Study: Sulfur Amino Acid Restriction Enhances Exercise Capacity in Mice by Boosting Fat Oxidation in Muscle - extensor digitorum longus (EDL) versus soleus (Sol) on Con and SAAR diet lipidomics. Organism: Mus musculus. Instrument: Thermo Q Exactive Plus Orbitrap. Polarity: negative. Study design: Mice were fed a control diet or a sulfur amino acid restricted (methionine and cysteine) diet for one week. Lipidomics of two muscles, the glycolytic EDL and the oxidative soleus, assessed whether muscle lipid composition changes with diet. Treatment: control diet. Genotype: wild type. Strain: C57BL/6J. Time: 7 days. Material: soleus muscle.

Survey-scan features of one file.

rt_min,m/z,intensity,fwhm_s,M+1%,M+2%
13.10,773.533,1.6e6,11,49,13
13.10,709.647,1.2e6,8,50,14
13.10,625.427,1.1e6,10,47,-
13.12,761.581,5.0e7,11,45,-
13.12,723.663,2.1e7,10,49,13
13.12,699.618,9.0e6,10,46,34
13.12,367.358,4.1e6,15,28,3
13.12,944.563,9.4e5,15,-,-
13.14,862.560,3.6e7,14,55,17
13.17,672.293,8.3e6,10,31,6
13.17,818.534,2.7e6,10,54,19
13.17,734.477,2.1e6,10,47,-
13.17,687.542,9.6e5,10,50,-
13.19,784.492,2.9e6,14,41,14
13.19,832.549,2.6e6,10,46,-
13.19,797.602,1.4e6,24,50,13
13.21,311.296,1.1e8,10,22,2
13.21,743.631,7.2e7,12,51,14
13.21,746.605,3.8e7,12,49,12
13.21,719.587,2.6e7,12,49,37
13.21,814.560,1.3e7,18,52,16
13.21,995.911,5.2e6,8,73,24
13.21,729.616,1.8e6,24,56,17
13.23,843.592,8.9e6,14,62,23
13.23,393.299,1.7e6,8,24,-
13.23,623.598,1.3e6,7,42,-
13.28,764.545,2.5e7,10,44,12
13.30,848.544,2.3e6,12,57,-
13.33,579.536,1.2e6,13,38,9
13.35,936.575,3.6e6,10,58,20
13.35,337.311,1.4e6,10,24,-
13.37,760.492,1.5e7,10,47,13
13.37,838.561,1.2e7,10,48,-
13.37,850.560,5.4e6,10,49,20
13.37,802.561,1.3e6,11,49,15
13.40,912.575,4.9e6,10,60,20
13.40,381.374,3.8e6,13,26,3
13.40,712.493,1.4e6,13,44,11
13.40,787.594,9.8e5,11,42,11
13.42,549.525,5.1e6,10,42,8
13.42,970.578,2.2e6,13,59,21
13.44,888.576,9.0e7,10,56,18
13.44,864.532,1.2e6,11,55,42
13.44,736.493,1.1e6,11,49,-
13.49,840.576,1.4e7,11,50,14
13.54,682.334,2.0e6,13,35,6
13.54,717.611,1.4e6,57,46,-
13.56,788.545,1.4e6,17,48,-
13.58,790.560,5.6e7,13,46,13
13.58,872.563,1.7e6,11,54,-
13.58,834.507,1.5e6,8,55,-
13.61,735.582,1.2e7,58,53,37
13.61,715.613,3.2e6,56,-,-
13.61,876.576,3.0e6,10,50,16
13.61,766.515,9.5e5,11,50,30
13.63,700.325,4.0e7,10,31,6
13.63,775.597,1.2e6,8,45,-
13.63,686.309,1.1e6,8,27,36
13.63,409.311,9.9e5,10,37,-
13.65,810.507,2.5e6,10,52,14
13.65,666.239,1.1e6,8,30,37
13.68,762.601,1.6e7,29,50,14
13.68,690.284,1.2e7,8,30,4
13.68,742.632,3.5e6,63,-,-
13.70,786.508,8.4e7,12,49,14
13.70,868.511,2.4e6,8,53,15
13.72,778.562,2.1e6,7,43,11
13.72,914.591,1.6e6,7,66,19
13.72,425.364,1.1e6,11,32,-
13.74,325.311,3.6e6,10,23,2
13.74,672.273,3.4e6,10,32,6
13.74,282.280,2.2e6,10,19,-
13.77,946.578,2.2e6,17,54,-
13.77,840.533,1.6e6,7,57,40
13.79,738.508,4.6e6,14,47,12
13.81,864.576,2.1e8,14,54,16
13.81,688.492,2.5e6,11,39,10
13.81,865.388,1.3e6,17,51,15
13.84,836.524,6.3e6,12,57,-
13.84,774.508,4.9e6,14,47,15
13.84,850.561,1.8e6,14,54,-
13.84,863.774,1.1e6,12,-,-
13.86,816.576,5.7e7,12,49,14
13.86,662.327,1.5e6,10,31,-
13.86,725.641,1.0e6,12,-,-
13.88,840.576,4.1e7,11,50,-
13.88,715.599,1.3e6,7,54,-
13.91,409.311,1.4e7,8,31,5
13.91,686.309,1.3e6,8,31,-
13.93,745.610,5.5e6,12,-,-
13.93,729.615,3.3e6,12,46,13
13.93,680.318,2.8e6,10,29,-
13.95,789.527,5.3e6,7,-,-
13.95,936.552,3.0e6,7,54,42
13.95,489.376,2.0e6,7,-,-
13.95,838.530,1.0e6,12,-,-
13.98,854.571,2.3e7,7,57,17
13.98,812.523,1.7e7,6,54,15
13.98,719.587,9.2e6,8,49,35
13.98,790.537,5.1e6,7,38,11
13.98,744.498,3.7e6,7,48,21
13.98,421.226,3.0e6,12,21,4
13.98,830.570,2.5e6,7,51,10
13.98,902.591,1.1e6,7,60,18
14.00,890.591,3.5e7,11,56,-
14.00,735.582,1.9e7,10,50,36
14.00,762.600,1.6e7,25,52,14
14.00,746.606,1.1e7,24,54,16
14.00,715.613,3.7e6,10,51,36
14.00,804.578,1.7e6,10,40,64
14.00,699.620,1.7e6,10,45,42
14.00,726.638,1.7e6,26,74,23
14.00,745.529,1.2e6,7,44,-
14.00,718.574,1.1e6,17,-,-
14.00,834.529,9.8e5,12,62,-
14.02,742.633,3.3e6,26,-,-
14.02,813.596,1.3e6,26,41,18
14.04,762.508,2.3e8,12,49,13
14.04,842.591,2.4e7,17,60,19
14.04,859.587,2.9e6,26,63,25
14.04,774.636,2.9e6,10,50,12
14.04,761.833,1.4e6,11,-,-
14.07,867.594,1.7e7,12,-,-
14.07,515.410,1.1e6,11,34,-
14.09,771.661,4.7e6,12,54,16
14.09,916.605,2.0e6,19,57,18
14.09,869.598,1.1e6,17,-,-
14.11,700.324,9.8e7,11,32,5
14.11,789.612,1.1e7,11,46,14
14.11,714.508,1.0e7,11,42,11
14.11,844.512,2.2e6,12,48,14
14.11,312.291,1.9e6,10,23,-
14.11,703.299,1.3e6,10,58,15
14.11,640.303,1.3e6,10,31,-
14.11,516.288,1.1e6,10,30,-
14.14,738.508,1.0e7,10,49,-
14.14,720.497,1.2e6,10,52,-
14.16,770.513,9.3e6,10,50,14
14.16,452.094,4.2e6,11,26,61
14.16,682.334,2.8e6,10,36,5
14.18,874.579,1.2e6,10,54,-
14.21,792.576,5.9e7,10,46,13
14.21,409.405,3.4e6,14,29,5
14.23,621.583,1.1e6,11,50,8
14.25,788.524,1.5e8,11,51,14
14.25,759.626,2.3e7,48,52,14
14.25,739.657,5.8e6,48,52,13
14.25,870.526,1.8e6,11,50,15
14.28,848.581,2.3e7,10,53,-
14.28,878.591,6.9e6,10,55,17
14.28,804.293,9.3e5,11,37,-
14.30,339.327,2.3e7,10,24,3
14.30,740.524,1.0e7,11,44,13
14.30,765.527,8.6e6,11,-,-
14.30,830.591,1.8e6,11,48,13
14.34,850.594,7.0e6,19,50,-
14.34,838.539,3.2e6,10,55,13
14.34,824.580,2.8e6,10,49,-
14.34,800.581,2.3e6,10,51,-
14.34,854.592,1.2e6,11,58,25
14.34,590.286,1.1e6,10,28,-
14.37,591.572,3.4e6,10,45,9
14.39,744.555,1.1e6,12,49,-
14.39,804.577,1.0e6,12,63,-
14.41,818.592,1.3e8,11,49,14
14.44,900.594,2.8e6,12,56,15
14.44,794.547,1.9e6,11,46,35
14.44,690.509,1.4e6,10,39,8
14.46,517.426,1.4e7,8,38,7
14.46,874.596,1.6e6,11,57,-
14.48,423.421,2.4e6,12,32,5
14.51,776.523,1.6e7,11,49,14
14.51,814.539,2.5e6,12,51,13
14.53,745.860,1.2e6,11,-,-
14.53,876.610,1.0e6,11,55,-
14.55,746.513,2.0e8,10,48,-
14.55,421.226,4.4e6,10,21,5
14.55,828.515,2.7e6,10,61,19
14.58,718.315,1.7e8,10,32,6
14.58,694.271,2.3e7,8,32,35
14.58,312.291,4.0e6,10,22,-
14.58,311.169,3.6e6,10,20,5
14.58,325.184,3.3e6,10,20,5
14.58,721.289,3.2e6,8,30,-
14.58,339.200,2.5e6,8,21,5
14.58,297.153,1.8e6,10,18,10
14.58,265.148,1.7e6,8,15,-
14.58,752.523,1.5e6,8,55,12
14.60,722.513,2.5e7,10,44,-
14.60,698.514,7.7e6,10,40,11
14.60,852.610,1.8e6,11,39,12
14.60,577.448,1.1e6,10,39,-
14.62,716.524,1.1e7,10,45,11
14.62,802.538,1.0e6,11,57,-
14.62,501.395,9.9e5,10,35,-
14.64,974.609,1.8e6,15,63,19
14.64,868.563,1.5e6,7,53,43
14.67,814.333,1.8e6,39,42,-
14.67,878.591,1.1e6,14,66,-
14.69,892.607,1.6e8,14,56,17
14.69,596.526,3.6e6,12,37,10
14.71,772.529,6.2e7,10,50,17
14.76,844.608,3.7e7,12,51,15
14.76,748.525,3.2e7,22,45,18
14.78,868.607,3.3e7,11,53,17
14.78,724.529,5.7e6,10,44,11
14.81,353.342,3.9e6,8,24,3
14.83,918.622,1.8e6,7,51,21
14.83,832.607,1.5e6,8,52,15
14.83,818.568,1.4e6,10,42,30
14.85,723.663,2.8e6,54,50,-
14.90,622.542,1.5e6,11,42,9
14.92,790.539,4.1e8,12,50,14
14.92,890.464,1.2e6,11,59,23
14.92,804.611,9.4e5,15,53,19
14.94,853.534,1.4e6,12,45,18
14.97,637.360,6.5e6,11,53,23
14.97,760.531,2.5e6,12,43,-
14.99,742.540,2.0e7,12,43,11
14.99,817.642,1.5e6,12,47,-
15.01,766.540,5.1e7,11,48,13
15.01,759.626,3.2e7,44,51,-
15.01,710.315,1.1e6,10,31,-
15.04,816.554,4.6e6,12,49,-
15.04,543.441,1.0e6,10,37,-
15.06,598.517,2.5e6,11,43,10
15.06,872.542,2.4e6,21,56,-
15.06,663.629,9.7e5,10,50,15
15.08,595.542,1.6e7,11,41,9
15.08,870.623,8.7e6,12,56,16
15.11,832.324,1.5e7,11,35,7
15.11,820.607,8.9e6,11,50,13
15.13,906.622,5.9e6,10,55,19
15.13,623.490,1.4e6,14,39,10
15.13,876.612,1.3e6,10,54,-
15.15,700.529,1.6e7,11,43,17
15.15,894.623,1.6e7,10,55,-
15.15,858.623,1.6e6,10,51,14
15.15,882.622,9.4e5,11,59,-
15.18,563.342,4.0e7,10,48,14
15.18,762.544,9.7e5,18,45,17
15.20,451.452,2.7e6,14,30,6
15.20,843.659,1.4e6,14,47,19
15.20,878.627,1.2e6,11,43,19
15.22,633.619,2.6e6,10,51,11
15.22,716.616,1.3e6,14,-,-
15.22,561.453,9.4e5,10,40,-
15.25,846.623,5.0e7,11,51,15
15.25,768.555,6.9e6,10,49,14
15.25,920.638,2.9e6,11,54,19
15.25,928.625,2.0e6,11,57,18
15.25,822.578,1.5e6,8,46,39
15.27,718.540,2.5e6,10,44,10
15.29,367.358,1.4e7,10,25,3
15.29,726.545,1.2e7,14,47,12
15.29,869.675,5.9e6,11,56,17
15.32,804.555,1.8e7,10,50,15
15.36,774.544,7.8e7,10,51,-
15.36,792.554,3.4e7,10,51,-
15.36,739.657,6.6e6,49,50,13
15.36,761.633,4.5e6,44,-,-
15.36,896.638,3.9e6,14,57,18
15.36,649.505,3.7e6,11,41,10
15.36,856.548,2.3e6,13,56,-
15.36,756.556,9.5e5,11,43,12
15.38,545.457,1.6e7,8,40,8
15.38,859.588,3.9e6,46,64,26
15.38,780.554,2.1e6,11,48,17
15.38,746.347,1.8e6,8,34,6
15.38,831.660,1.3e6,11,55,16
15.38,621.474,1.1e6,18,54,-
15.41,843.593,1.5e6,47,-,-
15.43,750.545,1.2e7,11,48,-
15.43,465.468,1.9e6,15,33,8
15.43,839.619,1.2e6,78,55,-
15.45,744.556,1.2e7,10,44,11
15.45,800.560,1.3e6,13,47,-
15.48,605.479,2.1e6,8,41,8
15.48,857.676,1.5e6,19,-,-
15.50,624.558,2.9e7,10,43,10
15.50,627.532,8.8e6,10,40,10
15.50,600.513,6.1e6,10,40,30
15.50,872.639,3.7e6,14,57,17
15.50,564.537,2.5e6,10,38,8
15.50,920.638,2.1e6,11,57,-
15.52,724.521,1.8e6,10,44,-
15.52,723.521,1.4e6,10,-,-
15.55,776.558,1.9e7,22,48,-
15.55,794.570,7.6e6,14,48,12
15.55,858.563,1.4e6,17,-,-
15.57,699.605,3.4e6,11,47,-
15.59,675.522,4.7e6,7,44,11
15.64,860.639,1.6e6,11,-,-
15.66,778.572,5.4e6,13,49,13
15.66,842.630,1.5e6,7,52,-
15.66,257.819,1.1e6,8,-,-
15.66,255.822,9.7e5,8,-,-
15.69,735.582,2.8e7,15,50,37
15.69,818.571,1.1e7,7,52,16
15.69,719.587,7.9e6,13,49,35
15.69,715.615,5.0e6,18,51,37
15.69,421.227,4.3e6,11,23,5
15.69,770.571,3.5e6,10,51,12
15.69,601.461,3.3e6,7,40,31
15.69,311.169,3.2e6,8,20,9
15.69,325.185,2.9e6,8,20,6
15.69,752.560,2.3e6,8,51,-
15.69,339.200,2.2e6,8,16,8
15.69,625.506,1.8e6,13,41,-
15.69,651.477,1.8e6,7,49,31
15.69,297.153,1.7e6,8,16,12
15.69,265.148,1.5e6,8,14,-
15.69,702.580,1.3e6,17,39,-
15.69,377.086,1.1e6,8,-,-
15.69,691.556,9.6e5,13,51,33
15.69,672.487,9.5e5,10,34,-
15.71,746.606,1.1e7,14,49,13
15.71,788.560,3.1e6,8,52,11
15.71,806.571,1.7e6,8,52,11
15.71,726.638,1.7e6,18,-,-
15.71,718.575,1.6e6,15,-,-
15.73,762.601,3.3e7,19,49,13
15.73,845.676,2.9e7,10,55,15
15.73,742.632,5.4e6,36,-,-
15.73,702.545,4.9e6,8,40,13
15.73,381.374,4.5e6,10,25,3
15.73,821.632,4.3e6,8,50,44
15.73,927.678,2.3e6,8,54,18
15.73,293.176,1.5e6,19,20,-
15.76,848.650,2.7e6,15,64,25
15.76,844.590,1.5e6,13,59,-
15.78,705.677,1.7e6,8,50,13
15.80,834.624,2.1e6,11,55,43
15.80,861.643,1.1e6,24,61,-
15.83,871.691,4.1e7,11,55,16
15.83,858.668,5.1e6,10,52,15
15.83,953.694,2.7e6,14,63,21
15.83,847.647,2.6e6,15,-,-
15.83,798.645,1.8e6,10,47,-
15.87,626.548,4.1e6,10,37,8
15.87,738.346,2.1e6,13,40,9
15.87,599.529,1.7e6,11,41,33
15.90,623.574,1.5e7,11,43,10
15.90,728.561,1.5e7,11,47,13
15.90,699.522,6.8e6,10,48,-
15.90,884.683,1.0e6,14,59,-
15.92,810.563,1.1e6,11,48,13
15.94,651.521,1.1e7,10,43,11
15.94,751.575,2.2e6,35,54,16
15.94,675.522,1.1e6,10,51,-
15.96,778.575,4.3e6,11,49,-
15.96,874.657,2.9e6,14,53,17
15.99,675.667,1.6e6,10,51,13
16.01,725.536,3.1e6,10,49,-
16.03,842.673,1.9e6,10,51,15
16.08,802.576,7.5e6,10,50,-
16.08,701.537,2.3e6,10,46,11
16.08,493.499,1.9e6,13,35,7
16.10,677.537,1.2e7,10,44,11
16.10,868.689,3.2e6,11,58,19
16.10,707.668,2.1e6,13,50,12
16.10,844.645,1.3e6,11,71,46
16.10,653.493,9.8e5,10,44,33
16.13,859.692,1.6e7,11,52,16
16.13,772.587,2.2e6,11,46,14
16.13,835.647,1.4e6,13,68,57
16.13,941.694,1.3e6,11,58,19
16.15,754.577,1.1e6,13,43,-
16.17,395.389,6.9e6,10,28,5
16.22,804.589,1.7e6,18,48,-
16.24,730.612,2.2e6,13,49,12
16.27,727.637,1.1e7,14,50,13
16.27,652.589,2.5e6,10,42,10
16.27,703.592,1.2e6,14,49,35
16.27,507.515,1.0e6,36,39,7
16.32,627.522,2.8e6,11,39,10
16.39,856.689,9.8e5,10,54,15
16.41,653.537,1.2e7,10,41,10
16.41,697.545,1.3e6,10,40,11
16.41,629.493,1.2e6,10,45,38
16.41,776.418,1.0e6,11,39,12
16.43,678.605,1.5e6,15,48,10
16.46,849.663,2.5e6,13,54,44
16.46,955.710,2.0e6,13,60,19
16.46,876.680,1.1e6,14,59,18
16.48,873.707,2.3e7,13,56,17
16.53,886.699,1.2e7,10,57,17
16.53,862.655,5.2e6,10,53,42
16.53,826.677,3.2e6,10,54,17
16.53,889.672,1.8e6,10,59,-
16.53,707.596,1.4e6,10,45,12
16.53,968.702,1.2e6,10,61,21
16.55,704.621,5.5e6,10,51,13
16.57,679.553,9.6e6,11,43,11
16.57,409.405,3.1e6,11,31,4
16.60,766.377,6.0e6,13,41,9
16.60,727.553,3.5e6,8,47,-
16.60,769.351,1.5e6,13,37,10
16.62,651.605,7.1e6,11,44,13
16.62,666.605,1.2e6,10,48,12
